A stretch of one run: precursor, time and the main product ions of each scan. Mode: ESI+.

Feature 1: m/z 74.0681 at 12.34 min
|m/e|I(rel)|
|:---|:---|
|51.078|60|
|56.050|488|
|56.058|1000|
|57.034|205|
|59.521|451|
|60.022|82|
|60.520|126|
|68.526|281|
|69.027|71|
|71.029|252|
|74.068|245|

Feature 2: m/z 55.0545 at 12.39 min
|m/e|I(rel)|
|:---|:---|
|51.023|14|
|53.003|190|
|53.039|379|
|55.054|1000|

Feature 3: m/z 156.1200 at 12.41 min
|m/e|I(rel)|
|:---|:---|
|52.941|24|
|72.937|33|
|77.042|81|
|90.948|43|
|93.036|59|
|99.015|26|
|105.073|1000|
|113.963|71|
|114.966|41|
|121.068|29|
|123.084|47|
|131.974|39|
|132.977|53|
|133.104|354|

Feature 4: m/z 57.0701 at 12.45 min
|m/e|I(rel)|
|:---|:---|
|53.002|1000|

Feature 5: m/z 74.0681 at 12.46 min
|m/e|I(rel)|
|:---|:---|
|56.050|624|
|56.058|1000|
|57.034|222|
|57.045|72|
|59.521|518|
|60.022|110|
|60.520|130|
|68.526|353|
|69.525|86|
|71.029|224|
|71.963|65|

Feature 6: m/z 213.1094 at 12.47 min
|m/e|I(rel)|
|:---|:---|
|88.076|160|
|95.940|54|
|148.969|77|
|213.109|1000|

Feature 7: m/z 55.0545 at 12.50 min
|m/e|I(rel)|
|:---|:---|
|53.003|184|
|53.039|351|
|55.055|1000|

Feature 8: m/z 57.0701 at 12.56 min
|m/e|I(rel)|
|:---|:---|
|53.003|1000|

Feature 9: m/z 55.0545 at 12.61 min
|m/e|I(rel)|
|:---|:---|
|51.023|19|
|53.003|199|
|53.039|390|
|55.055|1000|

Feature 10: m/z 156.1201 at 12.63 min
|m/e|I(rel)|
|:---|:---|
|59.954|22|
|72.937|47|
|77.042|94|
|90.948|40|
|91.042|31|
|93.037|56|
|100.997|70|
|105.073|1000|
|110.061|22|
|114.965|35|
|121.068|27|
|123.084|32|
|128.007|853|
|131.974|32|
|132.976|54|
|133.104|331|

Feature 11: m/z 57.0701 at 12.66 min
|m/e|I(rel)|
|:---|:---|
|53.002|1000|

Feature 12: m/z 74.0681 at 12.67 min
|m/e|I(rel)|
|:---|:---|
|56.050|457|
|56.058|1000|
|57.034|199|
|59.521|495|
|60.022|61|
|68.526|228|
|69.027|88|
|69.525|133|
|71.029|290|
|72.098|64|

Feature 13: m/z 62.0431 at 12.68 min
|m/e|I(rel)|
|:---|:---|
|59.521|30|
|62.043|1000|

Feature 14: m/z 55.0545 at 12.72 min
|m/e|I(rel)|
|:---|:---|
|51.023|20|
|53.003|178|
|53.039|396|
|55.055|1000|

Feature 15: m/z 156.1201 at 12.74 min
|m/e|I(rel)|
|:---|:---|
|72.937|38|
|73.938|30|
|77.042|108|
|90.948|35|
|92.082|37|
|93.037|48|
|105.073|1000|
|113.964|75|
|114.965|47|
|123.083|32|
|128.007|58|
|131.974|52|
|133.104|427|
|151.114|26|

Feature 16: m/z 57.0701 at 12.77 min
|m/e|I(rel)|
|:---|:---|
|53.003|1000|

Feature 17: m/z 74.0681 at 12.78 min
|m/e|I(rel)|
|:---|:---|
|56.050|539|
|56.058|1000|
|57.034|324|
|57.045|63|
|59.521|243|
|60.520|118|
|68.526|325|
|69.883|68|
|71.029|244|

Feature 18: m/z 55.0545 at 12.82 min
|m/e|I(rel)|
|:---|:---|
|51.023|24|
|53.003|216|
|53.039|368|
|55.054|1000|

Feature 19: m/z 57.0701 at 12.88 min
|m/e|I(rel)|
|:---|:---|
|53.003|1000|

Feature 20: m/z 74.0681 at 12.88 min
|m/e|I(rel)|
|:---|:---|
|56.050|457|
|56.058|1000|
|57.034|174|
|59.521|375|
|60.520|161|
|68.526|224|
|69.525|131|
|71.029|178|
|74.068|232|

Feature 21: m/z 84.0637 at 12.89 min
|m/e|I(rel)|
|:---|:---|
|56.050|1000|
|59.680|164|
|73.186|194|
|73.528|172|
|75.598|182|
|78.611|181|

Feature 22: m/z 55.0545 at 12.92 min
|m/e|I(rel)|
|:---|:---|
|51.023|14|
|53.003|182|
|53.039|376|
|55.055|1000|

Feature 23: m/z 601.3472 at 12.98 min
|m/e|I(rel)|
|:---|:---|
|184.074|19|
|563.355|169|
|565.278|35|
|565.370|949|
|565.462|20|
|601.341|1000|

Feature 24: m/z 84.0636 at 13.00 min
|m/e|I(rel)|
|:---|:---|
|56.050|1000|
|63.086|199|
|76.025|232|
|78.035|238|

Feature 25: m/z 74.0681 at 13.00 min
|m/e|I(rel)|
|:---|:---|
|51.023|52|
|56.050|377|
|56.058|1000|
|57.034|213|
|57.045|95|
|59.521|147|
|68.526|117|
|71.029|153|
|71.097|61|
|72.028|100|
|74.068|247|

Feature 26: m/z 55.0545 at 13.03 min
|m/e|I(rel)|
|:---|:---|
|51.023|15|
|52.904|8|
|53.003|183|
|53.039|341|
|55.054|1000|

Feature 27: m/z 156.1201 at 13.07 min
|m/e|I(rel)|
|:---|:---|
|72.937|74|
|73.937|25|
|77.042|86|
|81.000|22|
|86.096|20|
|87.063|30|
|90.948|33|
|92.078|39|
|92.084|25|
|93.037|47|
|105.073|1000|
|113.964|47|
|114.965|76|
|121.068|33|
|123.084|31|
|128.007|134|
|128.089|24|
|131.974|68|
|132.958|23|
|132.976|48|
|133.104|323|

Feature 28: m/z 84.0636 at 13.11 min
|m/e|I(rel)|
|:---|:---|
|55.323|169|
|55.794|181|
|56.050|1000|
|56.738|187|
|77.351|175|

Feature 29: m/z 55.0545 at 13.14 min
|m/e|I(rel)|
|:---|:---|
|51.023|19|
|52.068|8|
|53.003|206|
|53.039|383|
|55.054|1000|

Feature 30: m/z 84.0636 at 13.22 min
|m/e|I(rel)|
|:---|:---|
|56.050|1000|

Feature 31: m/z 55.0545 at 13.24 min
|m/e|I(rel)|
|:---|:---|
|51.023|13|
|53.003|181|
|53.039|362|
|55.055|1000|

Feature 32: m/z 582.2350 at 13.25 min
|m/e|I(rel)|
|:---|:---|
|81.070|25|
|93.070|21|
|95.085|33|
|99.080|37|
|107.085|21|
|121.101|33|
|135.117|27|
|139.112|21|
|161.132|29|
|185.117|21|
|203.127|33|
|221.093|73|
|259.205|46|
|277.120|22|
|277.216|209|
|313.192|63|
|349.169|33|
|351.252|44|
|387.229|59|
|405.239|46|
|423.206|41|
|441.216|1000|

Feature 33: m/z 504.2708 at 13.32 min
|m/e|I(rel)|
|:---|:---|
|52.032|49|
|86.096|23|
|104.107|355|
|146.982|32|
|184.073|51|
|363.228|37|
|426.170|34|
|444.183|36|
|445.230|81|
|468.292|1000|
|486.194|36|

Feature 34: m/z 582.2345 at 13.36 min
|m/e|I(rel)|
|:---|:---|
|62.060|21|
|81.070|31|
|95.085|34|
|99.080|22|
|107.085|23|
|109.101|25|
|113.096|48|
|121.101|33|
|135.117|25|
|147.117|41|
|161.132|22|
|165.127|46|
|241.194|25|
|259.205|49|
|277.216|201|
|313.192|72|
|349.168|24|
|351.252|50|
|387.228|42|
|405.239|162|
|423.206|32|
|441.216|1000|

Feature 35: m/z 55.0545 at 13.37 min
|m/e|I(rel)|
|:---|:---|
|51.023|19|
|53.003|202|
|53.039|376|
|55.055|1000|

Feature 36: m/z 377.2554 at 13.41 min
|m/e|I(rel)|
|:---|:---|
|57.070|26|
|61.040|1000|
|83.085|26|
|92.078|28|
|97.101|24|
|133.101|30|
|184.073|64|
|238.216|104|
|245.226|21|
|263.234|21|
|274.194|106|
|274.998|20|
|331.060|44|
|339.212|21|
|341.315|23|

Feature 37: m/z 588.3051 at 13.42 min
|m/e|I(rel)|
|:---|:---|
|86.096|31|
|104.107|124|
|184.073|1000|
|588.306|127|

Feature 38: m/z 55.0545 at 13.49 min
|m/e|I(rel)|
|:---|:---|
|50.012|21|
|51.035|23|
|53.002|186|
|53.039|320|
|55.055|1000|

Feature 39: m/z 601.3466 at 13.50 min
|m/e|I(rel)|
|:---|:---|
|92.079|15|
|184.073|23|
|563.355|144|
|565.370|765|
|601.342|1000|

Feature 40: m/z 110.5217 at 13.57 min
|m/e|I(rel)|
|:---|:---|
|72.937|38|
|77.998|49|
|87.004|1000|
|88.004|219|
|90.948|34|
|96.009|213|
|97.009|239|
|106.015|24|
|108.027|30|
|108.958|21|

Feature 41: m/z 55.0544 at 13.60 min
|m/e|I(rel)|
|:---|:---|
|53.002|183|
|53.039|419|
|53.377|64|
|55.054|1000|

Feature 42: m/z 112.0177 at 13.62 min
|m/e|I(rel)|
|:---|:---|
|59.931|30|
|70.942|370|
|79.996|45|
|88.004|82|
|88.952|227|
|89.002|911|
|92.078|32|
|92.084|26|
|95.024|25|
|95.060|116|
|97.010|94|
|98.007|1000|
|106.963|49|
|107.012|94|
|110.026|42|

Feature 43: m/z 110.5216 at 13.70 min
|m/e|I(rel)|
|:---|:---|
|72.937|35|
|77.999|52|
|87.004|1000|
|88.004|303|
|90.947|36|
|96.009|216|
|97.009|310|
|106.015|40|
|108.027|32|

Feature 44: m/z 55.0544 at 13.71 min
|m/e|I(rel)|
|:---|:---|
|51.201|60|
|52.249|53|
|53.002|150|
|53.039|383|
|55.054|1000|

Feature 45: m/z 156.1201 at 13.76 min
|m/e|I(rel)|
|:---|:---|
|72.937|30|
|77.042|101|
|87.062|27|
|93.037|47|
|105.073|1000|
|113.963|38|
|114.965|29|
|121.068|31|
|123.084|33|
|133.104|360|

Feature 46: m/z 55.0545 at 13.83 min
|m/e|I(rel)|
|:---|:---|
|53.002|161|
|53.039|330|
|55.054|1000|

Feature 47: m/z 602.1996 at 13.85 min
|m/e|I(rel)|
|:---|:---|
|81.069|38|
|86.095|20|
|93.068|24|
|95.084|25|
|109.099|28|
|121.099|37|
|132.076|36|
|147.115|22|
|149.130|24|
|161.130|26|
|184.073|101|
|241.192|25|
|259.205|46|
|277.215|91|
|423.205|21|
|425.206|41|
|461.179|1000|
|564.360|63|
|566.374|173|

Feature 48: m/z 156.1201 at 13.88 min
|m/e|I(rel)|
|:---|:---|
|77.042|104|
|87.062|27|
|93.037|50|
|105.073|1000|
|121.068|28|
|123.084|35|
|133.104|342|

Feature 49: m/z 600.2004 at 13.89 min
|m/e|I(rel)|
|:---|:---|
|51.020|58|
|62.060|29|
|81.070|24|
|93.070|20|
|95.085|33|
|107.086|22|
|109.101|28|
|121.101|26|
|135.117|24|
|175.148|21|
|184.073|57|
|240.232|153|
|241.196|24|
|241.235|51|
|259.205|37|
|277.216|93|
|295.181|20|
|313.191|25|
|423.205|30|
|459.182|1000|
|564.357|133|

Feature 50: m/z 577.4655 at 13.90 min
|m/e|I(rel)|
|:---|:---|
|86.096|47|
|104.107|142|
|105.110|33|
|132.102|38|
|184.073|1000|
|185.077|245|
|186.078|35|
|559.318|21|

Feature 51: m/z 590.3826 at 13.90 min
|m/e|I(rel)|
|:---|:---|
|72.081|24|
|109.051|102|
|118.086|23|
|126.077|210|
|152.057|694|
|153.041|27|
|170.067|1000|
|184.073|81|
|554.404|41|
|590.381|241|

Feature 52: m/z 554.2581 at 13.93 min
|m/e|I(rel)|
|:---|:---|
|60.044|55|
|120.966|230|
|132.077|278|
|152.057|179|
|164.008|582|
|170.067|96|
|184.073|175|
|280.262|53|
|298.272|54|
|321.239|55|
|337.272|54|
|355.284|61|
|377.265|1000|
|391.260|77|
|395.276|199|
|413.243|140|
|457.232|357|
|475.243|908|
|500.273|83|
|511.219|308|
|518.285|337|
|554.258|442|

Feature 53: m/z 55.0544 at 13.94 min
|m/e|I(rel)|
|:---|:---|
|53.003|153|
|53.039|311|
|55.055|1000|

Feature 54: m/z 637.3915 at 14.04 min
|m/e|I(rel)|
|:---|:---|
|92.082|20|
|116.071|45|
|184.073|77|
|215.138|49|
|547.359|642|
|563.353|95|
|565.363|33|
|599.326|128|
|601.328|119|
|637.392|1000|

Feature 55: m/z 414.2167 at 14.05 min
|m/e|I(rel)|
|:---|:---|
|184.073|175|
|294.243|32|
|354.263|185|
|356.270|23|
|376.245|1000|
|378.252|103|
|414.219|459|

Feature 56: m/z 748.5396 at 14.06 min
|m/e|I(rel)|
|:---|:---|
|86.096|38|
|104.107|279|
|184.073|1000|
|240.232|169|
|241.235|192|
|242.238|90|
|748.545|120|

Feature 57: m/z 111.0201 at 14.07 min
|m/e|I(rel)|
|:---|:---|
|57.935|24|
|69.070|23|
|70.065|26|
|78.998|22|
|87.004|79|
|88.004|723|
|96.009|31|
|97.009|1000|
|106.015|157|
|109.028|45|

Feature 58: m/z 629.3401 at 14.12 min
|m/e|I(rel)|
|:---|:---|
|57.070|16|
|65.926|20|
|65.929|25|
|69.927|39|
|98.084|22|
|98.104|21|
|127.113|24|
|184.074|83|
|217.989|18|
|221.898|21|
|290.264|22|
|545.347|58|
|547.359|512|
|557.315|23|
|583.333|300|
|591.356|76|
|593.284|78|
|593.366|617|
|629.344|1000|

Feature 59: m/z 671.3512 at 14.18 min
|m/e|I(rel)|
|:---|:---|
|58.016|17|
|92.081|24|
|184.073|72|
|262.215|20|
|434.069|23|
|545.344|256|
|561.337|44|
|563.350|25|
|581.320|599|
|597.315|123|
|599.318|80|
|617.369|26|
|633.285|119|
|635.286|205|
|635.371|140|
|671.350|1000|

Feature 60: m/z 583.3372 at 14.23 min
|m/e|I(rel)|
|:---|:---|
|545.343|101|
|547.359|788|
|583.333|1000|

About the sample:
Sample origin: Homo sapiens
Material: vaginal fluid
Method: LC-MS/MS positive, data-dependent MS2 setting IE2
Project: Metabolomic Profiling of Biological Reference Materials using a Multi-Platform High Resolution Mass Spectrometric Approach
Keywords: Metabolomics, Biofluid
